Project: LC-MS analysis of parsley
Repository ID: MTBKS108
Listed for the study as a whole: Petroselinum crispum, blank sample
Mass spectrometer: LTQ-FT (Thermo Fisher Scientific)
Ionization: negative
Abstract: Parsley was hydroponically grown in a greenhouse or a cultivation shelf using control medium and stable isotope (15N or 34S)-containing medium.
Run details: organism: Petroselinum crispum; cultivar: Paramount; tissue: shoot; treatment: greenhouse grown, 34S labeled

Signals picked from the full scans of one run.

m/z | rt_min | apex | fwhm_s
933.471 | 52.28 | 2.5e4 | 13
577.288 | 52.28 | 2.1e4 | 24
635.256 | 52.28 | 2.1e4 | 17
717.204 | 52.28 | 2.0e4 | 20
526.212 | 52.28 | 1.9e4 | 15
1211.313 | 52.28 | 1.9e4 | 11
650.020 | 52.28 | 1.9e4 | 13
587.141 | 52.32 | 7.8e4 | 17
1297.313 | 52.32 | 6.4e4 | 13
661.178 | 52.32 | 2.9e4 | 15
581.588 | 52.32 | 2.3e4 | 15
526.198 | 52.32 | 2.3e4 | 13
709.178 | 52.32 | 1.9e4 | 15
650.007 | 52.32 | 1.9e4 | 22
1441.355 | 52.32 | 1.8e4 | 9
1173.426 | 52.35 | 7.1e4 | 11
1115.383 | 52.35 | 3.2e4 | 11
533.225 | 52.35 | 2.7e4 | 17
917.461 | 52.35 | 2.6e4 | 13
577.215 | 52.39 | 4.9e4 | 15
971.341 | 52.39 | 2.7e4 | 13
581.597 | 52.39 | 2.1e4 | 26
526.204 | 52.39 | 1.9e4 | 13
797.230 | 52.42 | 7.5e4 | 19
1043.232 | 52.46 | 4.0e4 | 15
669.147 | 52.46 | 2.9e4 | 17
610.162 | 52.46 | 2.7e4 | 19
632.157 | 52.46 | 1.8e4 | 15
1117.400 | 52.53 | 1.8e4 | 13
1241.286 | 52.56 | 2.0e4 | 17
789.283 | 52.60 | 2.8e4 | 13
1413.398 | 52.60 | 2.5e4 | 11
579.230 | 52.60 | 2.0e4 | 15
941.273 | 52.63 | 5.5e4 | 20
1387.345 | 52.63 | 5.5e4 | 11
1141.401 | 52.63 | 3.9e4 | 13
849.247 | 52.63 | 3.0e4 | 13
1343.318 | 52.63 | 2.0e4 | 15
835.267 | 52.63 | 1.8e4 | 16
313.072 | 52.63 | 1.8e4 | 18
845.382 | 52.67 | 4.1e4 | 14
1091.327 | 52.67 | 4.0e4 | 14
353.161 | 52.71 | 7.1e4 | 16
397.151 | 52.71 | 2.2e4 | 24
795.308 | 52.71 | 1.9e4 | 14
1207.280 | 52.75 | 7.0e4 | 19
603.136 | 52.75 | 6.6e4 | 19
819.214 | 52.75 | 5.8e4 | 17
559.147 | 52.75 | 5.4e4 | 19
969.231 | 52.75 | 2.0e4 | 22
581.141 | 52.79 | 5.1e4 | 19
383.135 | 52.79 | 3.1e4 | 10
529.240 | 52.79 | 2.6e4 | 14
713.303 | 52.79 | 2.2e4 | 17
663.157 | 52.83 | 8.5e4 | 15
709.162 | 52.83 | 3.9e4 | 12
699.251 | 52.87 | 4.8e4 | 17
781.199 | 52.91 | 6.4e4 | 15
747.215 | 52.91 | 2.4e4 | 15
583.167 | 52.91 | 2.0e4 | 12
687.287 | 52.96 | 5.2e4 | 15
577.287 | 52.96 | 3.2e4 | 22
567.172 | 53.00 | 4.4e4 | 15
553.215 | 53.00 | 3.2e4 | 15
509.225 | 53.00 | 2.2e4 | 17
639.136 | 53.04 | 9.1e4 | 15
413.146 | 53.04 | 2.0e4 | 20
607.167 | 53.08 | 2.0e4 | 17
919.288 | 53.08 | 1.9e4 | 20
531.181 | 53.12 | 7.2e4 | 15
779.204 | 53.12 | 6.2e4 | 15
471.130 | 53.12 | 3.8e4 | 17
721.162 | 53.12 | 3.7e4 | 17
685.381 | 53.20 | 2.5e4 | 29
737.230 | 53.20 | 2.4e4 | 41
661.271 | 53.20 | 2.1e4 | 19
635.162 | 53.24 | 1.0e5 | 15
625.157 | 53.24 | 2.2e4 | 17
681.168 | 53.24 | 2.2e4 | 15
651.147 | 53.24 | 2.0e4 | 17
803.241 | 53.24 | 1.8e4 | 36
423.224 | 53.28 | 1.9e4 | 17
749.230 | 53.32 | 2.0e4 | 14
781.219 | 53.36 | 7.7e4 | 14
863.335 | 53.40 | 3.4e4 | 36
631.241 | 53.40 | 2.4e4 | 46
1085.315 | 53.40 | 2.2e4 | 24
781.199 | 53.40 | 1.8e4 | 19
381.119 | 53.44 | 4.2e4 | 17
873.339 | 53.44 | 2.9e4 | 14
449.276 | 53.52 | 9.3e4 | 17
719.219 | 53.52 | 2.6e4 | 17
653.339 | 53.60 | 4.6e4 | 24
775.303 | 53.65 | 7.6e4 | 15
883.230 | 53.65 | 7.4e4 | 20
849.247 | 53.65 | 4.4e4 | 17
1027.272 | 53.65 | 4.0e4 | 22
993.362 | 53.65 | 1.9e4 | 17
1267.302 | 53.81 | 5.0e4 | 12
771.381 | 53.85 | 2.8e4 | 20
825.189 | 53.85 | 2.0e4 | 20
253.051 | 53.85 | 1.7e4 | 17
1057.378 | 53.89 | 1.8e4 | 12
969.231 | 53.93 | 8.9e4 | 27
469.229 | 53.93 | 8.6e4 | 15
573.256 | 54.02 | 4.5e4 | 15
685.380 | 54.02 | 4.4e4 | 17
997.299 | 54.06 | 1.9e4 | 27
631.167 | 54.10 | 3.4e4 | 27
471.130 | 54.10 | 3.1e4 | 32
481.229 | 54.10 | 2.8e4 | 15
815.277 | 54.14 | 1.0e5 | 15
537.162 | 54.14 | 1.0e5 | 15
921.319 | 54.14 | 3.7e4 | 29
775.303 | 54.14 | 2.2e4 | 15
863.334 | 54.18 | 9.6e4 | 17
1117.544 | 54.18 | 3.1e4 | 15
1041.419 | 54.18 | 1.8e4 | 32
803.204 | 54.22 | 5.5e4 | 17
995.413 | 54.22 | 1.9e4 | 29
877.277 | 54.26 | 4.2e4 | 19
573.126 | 54.26 | 4.1e4 | 23
529.136 | 54.26 | 2.6e4 | 23
721.178 | 54.26 | 2.3e4 | 28
795.178 | 54.30 | 6.6e4 | 14
739.340 | 54.30 | 4.0e4 | 28
617.262 | 54.30 | 3.8e4 | 16
751.188 | 54.30 | 2.0e4 | 16
813.225 | 54.30 | 1.8e4 | 23
1307.311 | 54.34 | 2.1e4 | 14
781.293 | 54.34 | 1.9e4 | 21
547.147 | 54.34 | 1.9e4 | 18
1087.535 | 54.38 | 2.5e4 | 14
733.235 | 54.38 | 2.4e4 | 16
635.162 | 54.38 | 2.0e4 | 26
593.170 | 54.45 | 4.0e4 | 14
587.141 | 54.45 | 2.4e4 | 33
1231.338 | 54.45 | 2.2e4 | 19
919.304 | 54.49 | 2.4e4 | 14
705.168 | 54.49 | 1.9e4 | 16
579.230 | 54.53 | 7.6e4 | 14
535.240 | 54.53 | 4.4e4 | 14
403.198 | 54.53 | 3.3e4 | 16
761.194 | 54.53 | 1.9e4 | 17
633.183 | 54.57 | 1.1e5 | 15
993.361 | 54.57 | 3.7e4 | 15
679.188 | 54.57 | 3.2e4 | 15
873.246 | 54.57 | 1.8e4 | 19
951.328 | 54.61 | 9.4e4 | 24
997.335 | 54.61 | 3.3e4 | 73
651.323 | 54.65 | 5.2e4 | 15
625.214 | 54.65 | 4.8e4 | 17
771.381 | 54.65 | 3.3e4 | 20
663.157 | 54.78 | 2.0e4 | 17
531.282 | 54.82 | 6.3e4 | 14
957.231 | 54.82 | 2.9e4 | 19
949.334 | 54.89 | 9.8e4 | 34
623.124 | 54.89 | 2.0e4 | 9
1131.336 | 54.93 | 2.6e4 | 12
669.147 | 54.93 | 2.4e4 | 14
686.136 | 54.93 | 1.7e4 | 16
1095.279 | 55.01 | 6.6e4 | 14
1273.292 | 55.01 | 3.6e4 | 10
1299.293 | 55.01 | 1.7e4 | 10
491.287 | 55.05 | 8.5e4 | 15
535.277 | 55.05 | 3.8e4 | 17
943.267 | 55.13 | 4.5e4 | 15
835.231 | 55.13 | 3.3e4 | 17
779.219 | 55.17 | 2.1e4 | 32
617.262 | 55.26 | 4.5e4 | 18
371.125 | 55.26 | 1.8e4 | 20
635.177 | 55.34 | 4.6e4 | 23
623.198 | 55.34 | 2.4e4 | 18
623.162 | 55.38 | 1.7e4 | 18
827.443 | 55.43 | 1.9e4 | 13
805.220 | 55.51 | 6.2e4 | 15
687.193 | 55.51 | 2.2e4 | 15
731.182 | 55.51 | 1.8e4 | 17
1003.252 | 55.56 | 7.0e4 | 17
721.177 | 55.59 | 9.6e4 | 24
677.188 | 55.59 | 2.1e4 | 26
919.305 | 55.63 | 2.5e4 | 16
795.179 | 55.67 | 2.4e4 | 16
905.346 | 55.67 | 2.3e4 | 18
531.282 | 55.70 | 4.5e4 | 16
781.293 | 55.70 | 3.2e4 | 16
839.205 | 55.70 | 1.9e4 | 20
1147.463 | 55.74 | 2.6e4 | 15
1089.422 | 55.78 | 6.7e4 | 13
1211.291 | 55.78 | 2.2e4 | 13
1231.353 | 55.82 | 8.4e4 | 15
571.183 | 55.82 | 2.3e4 | 22
1173.815 | 55.82 | 2.2e4 | 16
469.151 | 55.85 | 9.2e4 | 22
349.093 | 55.85 | 5.7e4 | 18
615.158 | 55.85 | 5.1e4 | 15
615.153 | 55.85 | 2.4e4 | 18
865.221 | 55.85 | 1.8e4 | 16
581.584 | 55.85 | 1.8e4 | 15
829.221 | 55.85 | 1.7e4 | 16
557.117 | 55.89 | 3.6e4 | 14
557.106 | 55.89 | 2.9e4 | 18
1144.290 | 55.89 | 2.7e4 | 14
163.040 | 55.89 | 2.2e4 | 27
1423.364 | 55.89 | 1.7e4 | 16
581.601 | 55.92 | 2.6e4 | 16
526.213 | 55.92 | 2.4e4 | 18
650.022 | 55.92 | 2.2e4 | 20
951.223 | 55.92 | 2.2e4 | 18
1207.280 | 55.92 | 2.1e4 | 25
1394.342 | 55.92 | 2.1e4 | 15
739.210 | 55.92 | 2.0e4 | 27
613.914 | 55.92 | 1.9e4 | 22
480.455 | 55.92 | 1.9e4 | 18
690.647 | 55.92 | 1.7e4 | 20
1115.772 | 55.96 | 3.6e4 | 15
953.275 | 55.96 | 2.8e4 | 13
1169.189 | 55.96 | 2.5e4 | 20
836.201 | 55.96 | 2.3e4 | 18
111.428 | 55.96 | 1.9e4 | 25
557.109 | 56.00 | 3.2e4 | 25
657.056 | 56.00 | 2.6e4 | 25
1116.225 | 56.00 | 2.2e4 | 20
579.113 | 56.00 | 1.9e4 | 29
557.152 | 56.00 | 1.8e4 | 18
515.157 | 56.04 | 4.4e4 | 15
679.356 | 56.07 | 2.3e4 | 16
957.305 | 56.15 | 2.9e4 | 17
943.268 | 56.19 | 5.2e4 | 15
819.236 | 56.19 | 4.9e4 | 15
919.304 | 56.19 | 4.5e4 | 13
829.220 | 56.37 | 4.9e4 | 15
1103.269 | 56.41 | 2.2e4 | 20
747.252 | 56.45 | 2.7e4 | 14
653.129 | 56.48 | 2.2e4 | 21
637.155 | 56.52 | 3.5e4 | 16
1285.269 | 56.56 | 4.4e4 | 14
1253.336 | 56.56 | 2.5e4 | 14
715.098 | 56.56 | 2.2e4 | 16
1015.347 | 56.56 | 1.9e4 | 14
1265.321 | 56.60 | 4.5e4 | 12
1269.306 | 56.60 | 2.3e4 | 16
1283.859 | 56.60 | 1.9e4 | 14
1284.262 | 56.60 | 1.9e4 | 16
1294.467 | 56.63 | 9.6e4 | 14
1263.378 | 56.63 | 7.1e4 | 16
615.137 | 56.63 | 6.1e4 | 21
676.292 | 56.63 | 5.8e4 | 14
615.193 | 56.63 | 5.5e4 | 16
647.199 | 56.63 | 5.4e4 | 14
1292.471 | 56.63 | 5.1e4 | 9
571.183 | 56.63 | 4.2e4 | 25
616.147 | 56.63 | 4.1e4 | 18
923.264 | 56.63 | 3.5e4 | 14
615.207 | 56.63 | 3.4e4 | 21
615.127 | 56.63 | 3.4e4 | 21
509.183 | 56.63 | 3.1e4 | 21
553.173 | 56.63 | 2.9e4 | 21
615.212 | 56.63 | 2.7e4 | 23
615.217 | 56.63 | 2.5e4 | 25
612.379 | 56.63 | 2.5e4 | 21
246.280 | 56.63 | 2.5e4 | 16
615.123 | 56.63 | 2.3e4 | 23
615.109 | 56.63 | 2.1e4 | 21
526.195 | 56.63 | 2.0e4 | 21
123.238 | 56.63 | 1.9e4 | 20
581.581 | 56.63 | 1.9e4 | 18
615.100 | 56.63 | 1.8e4 | 27
615.227 | 56.63 | 1.7e4 | 25
675.194 | 56.68 | 6.5e4 | 18
123.037 | 56.68 | 6.3e4 | 23
1231.264 | 56.68 | 5.3e4 | 18
469.136 | 56.68 | 4.4e4 | 23
1467.423 | 56.68 | 3.1e4 | 11
480.443 | 56.68 | 3.0e4 | 20
617.989 | 56.68 | 2.6e4 | 21
451.126 | 56.68 | 2.6e4 | 23
713.151 | 56.68 | 2.6e4 | 27
442.009 | 56.68 | 2.1e4 | 18
693.204 | 56.68 | 1.9e4 | 14
425.146 | 56.71 | 2.6e4 | 21
615.222 | 56.71 | 2.3e4 | 23
615.114 | 56.71 | 2.0e4 | 23
427.141 | 56.75 | 6.1e4 | 27
650.018 | 56.75 | 4.9e4 | 11
736.685 | 56.75 | 3.8e4 | 9
442.014 | 56.75 | 3.5e4 | 40
1203.338 | 56.75 | 2.2e4 | 14
1232.236 | 56.75 | 2.1e4 | 18
1277.323 | 56.79 | 4.2e4 | 12
1017.364 | 56.79 | 3.8e4 | 19
1173.364 | 56.79 | 3.0e4 | 15
1438.400 | 56.79 | 2.8e4 | 11
1236.426 | 56.79 | 2.2e4 | 9
943.269 | 56.82 | 7.3e4 | 18
1481.908 | 56.82 | 7.2e4 | 10
1452.384 | 56.86 | 5.2e4 | 7
1380.363 | 56.86 | 5.1e4 | 9
581.607 | 56.86 | 4.8e4 | 23
613.918 | 56.86 | 4.1e4 | 10
557.105 | 56.86 | 3.8e4 | 7
1029.231 | 56.86 | 3.3e4 | 18
1454.390 | 56.86 | 3.0e4 | 7
581.601 | 56.89 | 7.4e4 | 21
613.912 | 56.89 | 5.6e4 | 26
552.522 | 56.89 | 4.6e4 | 38
850.021 | 56.89 | 3.2e4 | 25
381.053 | 56.89 | 2.3e4 | 27
526.205 | 56.91 | 7.8e4 | 7
581.593 | 56.91 | 7.6e4 | 11
480.449 | 56.91 | 6.1e4 | 11
163.040 | 56.91 | 5.8e4 | 15
613.898 | 56.91 | 5.5e4 | 29
552.514 | 56.91 | 4.6e4 | 9
1144.291 | 56.91 | 3.6e4 | 11
471.123 | 56.91 | 3.3e4 | 33
850.008 | 56.91 | 3.2e4 | 16
502.289 | 56.91 | 3.1e4 | 30
557.112 | 56.94 | 8.3e4 | 42
1351.340 | 56.94 | 7.1e4 | 14
470.155 | 56.94 | 5.4e4 | 49
480.455 | 56.94 | 5.0e4 | 27
442.020 | 56.94 | 3.8e4 | 25
789.310 | 56.94 | 3.0e4 | 26
409.277 | 56.94 | 3.0e4 | 31
356.464 | 56.94 | 2.2e4 | 24
1117.179 | 56.94 | 2.2e4 | 19
356.468 | 56.94 | 2.0e4 | 23
650.037 | 56.97 | 7.9e4 | 18
526.221 | 56.97 | 6.6e4 | 19
223.061 | 56.97 | 6.0e4 | 9
736.695 | 56.97 | 5.3e4 | 26
111.428 | 56.97 | 4.3e4 | 18
480.462 | 56.97 | 4.3e4 | 19
557.151 | 56.97 | 4.2e4 | 35
850.043 | 56.97 | 3.7e4 | 21
350.097 | 56.97 | 3.2e4 | 17
1115.538 | 56.97 | 1.8e4 | 23
1115.486 | 56.97 | 1.8e4 | 24
163.040 | 57.02 | 7.1e4 | 31
613.931 | 57.02 | 6.0e4 | 24
1381.288 | 57.02 | 5.7e4 | 25
690.665 | 57.02 | 5.6e4 | 27
514.133 | 57.02 | 5.0e4 | 17
442.033 | 57.02 | 3.4e4 | 39
557.162 | 57.02 | 2.3e4 | 35
307.083 | 57.02 | 2.2e4 | 40
1116.136 | 57.02 | 1.9e4 | 25
557.170 | 57.02 | 1.7e4 | 35
1116.199 | 57.06 | 7.4e4 | 25
650.026 | 57.06 | 6.6e4 | 26
1115.104 | 57.06 | 2.6e4 | 26
502.295 | 57.06 | 2.4e4 | 25
557.092 | 57.06 | 2.1e4 | 24
1115.074 | 57.06 | 2.1e4 | 23
1115.029 | 57.06 | 1.9e4 | 20
526.212 | 57.09 | 7.3e4 | 45
1381.254 | 57.09 | 5.2e4 | 47
163.040 | 57.09 | 5.2e4 | 29
1105.015 | 57.09 | 4.3e4 | 42
1394.264 | 57.09 | 3.7e4 | 22
1106.121 | 57.09 | 3.2e4 | 23
409.272 | 57.09 | 3.1e4 | 40
223.262 | 57.09 | 3.0e4 | 25
1124.561 | 57.09 | 2.8e4 | 23
1116.078 | 57.09 | 2.1e4 | 21
334.860 | 57.09 | 2.1e4 | 47
1114.999 | 57.09 | 1.8e4 | 23
526.225 | 57.13 | 9.5e4 | 21
581.614 | 57.13 | 9.0e4 | 18
480.466 | 57.13 | 7.0e4 | 21
613.923 | 57.13 | 6.8e4 | 25
836.200 | 57.13 | 6.2e4 | 21
736.711 | 57.13 | 5.9e4 | 23
1115.352 | 57.13 | 5.8e4 | 25
552.532 | 57.13 | 5.8e4 | 19
442.026 | 57.13 | 4.7e4 | 21
409.284 | 57.13 | 4.3e4 | 19
1115.134 | 57.13 | 3.7e4 | 25
381.059 | 57.13 | 3.1e4 | 21
334.873 | 57.13 | 2.8e4 | 24
356.475 | 57.13 | 2.6e4 | 21
1115.059 | 57.13 | 2.2e4 | 26
557.090 | 57.13 | 2.0e4 | 31
1116.411 | 57.13 | 2.0e4 | 15
1114.265 | 57.13 | 1.9e4 | 24
557.174 | 57.13 | 1.9e4 | 33
516.149 | 57.17 | 3.1e4 | 27
655.108 | 57.17 | 1.9e4 | 41
1115.471 | 57.17 | 1.8e4 | 23
1115.829 | 57.17 | 1.7e4 | 20
850.057 | 57.20 | 3.4e4 | 17
409.291 | 57.20 | 3.3e4 | 22
557.159 | 57.20 | 3.0e4 | 31
334.879 | 57.20 | 2.3e4 | 8
690.629 | 57.23 | 3.5e4 | 15
736.672 | 57.23 | 3.3e4 | 15
1423.364 | 57.23 | 2.1e4 | 6
850.005 | 57.23 | 2.1e4 | 21
502.281 | 57.23 | 1.9e4 | 20
